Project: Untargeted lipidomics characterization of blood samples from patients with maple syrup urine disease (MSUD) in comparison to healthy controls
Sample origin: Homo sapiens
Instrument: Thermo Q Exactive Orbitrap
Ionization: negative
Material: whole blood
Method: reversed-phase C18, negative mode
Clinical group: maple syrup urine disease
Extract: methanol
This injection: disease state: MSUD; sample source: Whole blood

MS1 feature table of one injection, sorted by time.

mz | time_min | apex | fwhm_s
299.0991 | 3.87 | 4.1e4 | 17
211.0972 | 3.87 | 4.1e4 | 21
137.0262 | 3.87 | 3.9e4 | 10
189.0761 | 3.87 | 3.8e4 | 9
155.0703 | 3.87 | 3.7e4 | 62
247.1187 | 3.87 | 3.6e4 | 10
199.0607 | 3.87 | 3.6e4 | 14
317.1245 | 3.87 | 3.3e4 | 31
215.1648 | 3.87 | 3.3e4 | 8
970.7741 | 3.87 | 3.3e4 | 2
169.0496 | 3.87 | 3.3e4 | 8
271.1553 | 3.87 | 3.2e4 | 3
231.1235 | 3.87 | 3.1e4 | 11
275.1140 | 3.87 | 3.0e4 | 6
253.1449 | 3.87 | 3.0e4 | 3
268.1557 | 3.87 | 3.0e4 | 4
403.1970 | 3.87 | 3.0e4 | 40
259.1552 | 3.87 | 2.9e4 | 7
283.0289 | 3.87 | 2.9e4 | 5
131.0701 | 3.87 | 2.9e4 | 5
215.0921 | 3.87 | 1.9e5 | 16
288.0308 | 3.87 | 1.2e5 | 58
241.1081 | 3.87 | 8.9e4 | 18
929.7726 | 3.87 | 5.3e4 | 16
457.3176 | 3.87 | 5.1e4 | 18
327.2544 | 3.87 | 5.0e4 | 16
275.0547 | 3.87 | 4.8e4 | 13
187.1332 | 3.87 | 4.7e4 | 14
301.1660 | 3.87 | 4.5e4 | 16
153.0910 | 3.87 | 4.5e4 | 27
241.1444 | 3.87 | 4.4e4 | 19
255.1241 | 3.87 | 4.2e4 | 23
299.1867 | 3.87 | 4.0e4 | 10
355.2858 | 3.87 | 3.8e4 | 60
993.8131 | 3.87 | 3.5e4 | 2
128.0340 | 3.87 | 3.2e4 | 4
389.1823 | 3.87 | 3.1e4 | 9
315.2541 | 3.87 | 3.1e4 | 7
429.2860 | 3.87 | 2.5e4 | 22
143.0702 | 3.88 | 1.6e5 | 19
239.0959 | 3.88 | 8.9e4 | 71
145.0495 | 3.88 | 7.5e4 | 11
243.1238 | 3.88 | 7.2e4 | 17
903.7684 | 3.88 | 7.1e4 | 2
157.0496 | 3.88 | 7.1e4 | 14
221.1213 | 3.88 | 6.4e4 | 58
143.0338 | 3.88 | 5.9e4 | 13
199.0970 | 3.88 | 5.9e4 | 23
219.0871 | 3.88 | 4.0e4 | 29
297.0471 | 3.88 | 3.8e4 | 22
1157.9340 | 3.88 | 3.6e4 | 3
141.0520 | 3.88 | 3.4e4 | 4
303.1450 | 3.88 | 2.7e4 | 19
972.8966 | 3.89 | 1.1e5 | 4
1169.9350 | 3.89 | 1.0e5 | 5
946.8794 | 3.89 | 8.9e4 | 3
227.1286 | 3.89 | 7.7e4 | 26
257.1393 | 3.89 | 5.5e4 | 30
183.0655 | 3.89 | 5.1e4 | 23
225.1131 | 3.89 | 4.6e4 | 20
313.2388 | 3.89 | 3.7e4 | 52
167.8333 | 3.89 | 3.5e4 | 8
946.7717 | 3.90 | 1.8e5 | 2
1183.9503 | 3.90 | 8.8e4 | 5
315.1814 | 3.90 | 7.8e4 | 14
257.1759 | 3.90 | 5.8e4 | 65
343.2123 | 3.90 | 5.7e4 | 19
359.1717 | 3.90 | 3.3e4 | 32
167.0704 | 3.90 | 2.9e4 | 5
371.2443 | 3.91 | 4.1e4 | 18
321.2107 | 3.91 | 3.9e4 | 59
297.1352 | 3.91 | 3.1e4 | 51
383.3170 | 3.91 | 6.9e4 | 67
1197.9668 | 3.91 | 6.3e4 | 5
794.5470 | 3.91 | 5.7e4 | 27
470.2613 | 3.91 | 4.3e4 | 9
793.5342 | 3.91 | 4.2e4 | 34
859.7065 | 3.91 | 4.2e4 | 6
267.2333 | 3.91 | 4.1e4 | 62
285.1710 | 3.91 | 3.2e4 | 7
398.3359 | 3.91 | 3.2e4 | 26
679.5501 | 3.91 | 3.1e4 | 35
763.5121 | 3.91 | 3.0e4 | 5
812.5417 | 3.91 | 2.7e4 | 27
423.4212 | 3.91 | 2.7e4 | 22
162.8414 | 3.92 | 1.4e5 | 13
897.7493 | 3.92 | 1.3e5 | 5
945.8091 | 3.92 | 1.2e5 | 5
163.8393 | 3.92 | 9.5e4 | 11
675.1871 | 3.92 | 8.1e4 | 35
271.1188 | 3.92 | 6.3e4 | 55
166.8343 | 3.92 | 5.3e4 | 15
255.2219 | 3.92 | 4.6e4 | 59
1185.9617 | 3.92 | 4.4e4 | 5
737.5389 | 3.92 | 4.3e4 | 28
291.2003 | 3.92 | 4.1e4 | 59
441.2529 | 3.92 | 3.9e4 | 24
585.3651 | 3.92 | 3.6e4 | 23
136.0755 | 3.92 | 3.2e4 | 30
193.8533 | 3.92 | 3.1e4 | 6
199.0064 | 3.92 | 2.7e4 | 28
419.1517 | 3.92 | 2.4e4 | 5
309.1745 | 3.93 | 1.4e5 | 61
207.0116 | 3.93 | 1.3e5 | 61
948.7872 | 3.93 | 1.3e5 | 3
257.2398 | 3.93 | 1.2e5 | 70
183.0118 | 3.93 | 1.1e5 | 63
309.1535 | 3.93 | 8.7e4 | 51
353.2007 | 3.93 | 8.5e4 | 54
189.8607 | 3.93 | 8.0e4 | 11
277.1845 | 3.93 | 7.7e4 | 61
182.9293 | 3.93 | 6.9e4 | 7
411.3483 | 3.93 | 5.9e4 | 64
295.1373 | 3.93 | 5.6e4 | 59
150.0008 | 3.93 | 5.5e4 | 68
255.2190 | 3.93 | 5.4e4 | 64
194.0486 | 3.93 | 4.9e4 | 62
255.2469 | 3.93 | 4.9e4 | 60
279.1638 | 3.93 | 4.8e4 | 61
397.2267 | 3.93 | 4.7e4 | 61
147.7896 | 3.93 | 4.5e4 | 61
431.2287 | 3.93 | 4.4e4 | 25
473.2184 | 3.93 | 4.3e4 | 63
162.0613 | 3.93 | 3.9e4 | 61
1211.9828 | 3.93 | 3.8e4 | 2
974.9091 | 3.93 | 3.6e4 | 5
431.1947 | 3.93 | 3.4e4 | 56
397.2448 | 3.93 | 3.3e4 | 8
136.0570 | 3.93 | 3.2e4 | 58
821.6335 | 3.93 | 3.0e4 | 4
317.1608 | 3.93 | 2.9e4 | 45
219.9773 | 3.93 | 2.7e4 | 5
745.5595 | 3.93 | 2.7e4 | 6
571.3493 | 3.93 | 2.6e4 | 6
270.1680 | 3.93 | 2.4e4 | 47
248.0802 | 3.93 | 2.3e4 | 5
201.9270 | 3.93 | 2.2e4 | 47
497.1678 | 3.94 | 1.4e5 | 49
391.3062 | 3.94 | 1.2e5 | 49
323.1689 | 3.94 | 9.6e4 | 60
337.1847 | 3.94 | 8.5e4 | 61
792.5297 | 3.94 | 8.5e4 | 20
821.5689 | 3.94 | 6.6e4 | 12
820.5596 | 3.94 | 6.1e4 | 9
191.8576 | 3.94 | 5.6e4 | 42
819.5513 | 3.94 | 5.5e4 | 14
461.3497 | 3.94 | 5.4e4 | 40
337.2060 | 3.94 | 5.0e4 | 61
236.0962 | 3.94 | 4.1e4 | 59
795.5517 | 3.94 | 3.8e4 | 17
447.1346 | 3.94 | 3.7e4 | 61
313.1917 | 3.94 | 3.4e4 | 26
836.5452 | 3.94 | 3.4e4 | 36
381.2317 | 3.94 | 3.2e4 | 40
184.9265 | 3.94 | 3.2e4 | 6
239.1289 | 3.94 | 2.9e4 | 47
161.9126 | 3.95 | 3.0e4 | 21
285.2710 | 3.96 | 9.2e4 | 65
651.3763 | 3.96 | 2.8e4 | 43
650.1397 | 3.97 | 5.8e4 | 32
549.4225 | 3.97 | 3.5e4 | 29
764.5575 | 3.97 | 3.4e4 | 31
623.5738 | 3.97 | 2.4e4 | 10
366.2214 | 3.98 | 6.0e4 | 61
877.6869 | 3.98 | 5.2e4 | 10
595.3761 | 3.98 | 2.3e4 | 12
310.1778 | 3.98 | 2.2e4 | 13
297.1708 | 3.98 | 1.9e4 | 4
293.1796 | 3.98 | 2.1e5 | 64
134.8934 | 3.98 | 2.0e5 | 25
236.0783 | 3.98 | 1.5e5 | 78
307.1945 | 3.98 | 7.0e4 | 74
216.8800 | 3.98 | 6.5e4 | 49
874.6661 | 3.98 | 4.8e4 | 22
498.1712 | 3.98 | 4.0e4 | 47
361.2784 | 3.98 | 2.9e4 | 40
847.5819 | 3.98 | 2.3e4 | 7
167.0704 | 3.98 | 2.0e4 | 8
669.4587 | 3.98 | 2.0e4 | 4
324.1725 | 3.98 | 1.9e4 | 5
425.3641 | 3.99 | 8.8e4 | 68
136.8904 | 3.99 | 6.7e4 | 27
353.2170 | 3.99 | 5.6e4 | 61
445.3696 | 3.99 | 4.9e4 | 8
536.4067 | 3.99 | 3.2e4 | 36
717.6145 | 3.99 | 3.2e4 | 27
325.3112 | 3.99 | 3.0e4 | 45
445.2413 | 3.99 | 2.6e4 | 8
239.2016 | 3.99 | 2.3e4 | 9
475.3832 | 3.99 | 2.0e4 | 2
200.8583 | 3.99 | 2.0e4 | 3
519.3483 | 4.00 | 1.1e5 | 48
619.4831 | 4.00 | 2.5e4 | 21
437.2910 | 4.00 | 2.0e4 | 5
305.2486 | 4.00 | 1.9e4 | 9
467.4108 | 4.00 | 3.9e4 | 61
131.0700 | 4.00 | 2.0e4 | 3
417.2115 | 4.02 | 6.5e4 | 64
403.3250 | 4.02 | 4.0e4 | 23
700.4811 | 4.02 | 3.9e4 | 41
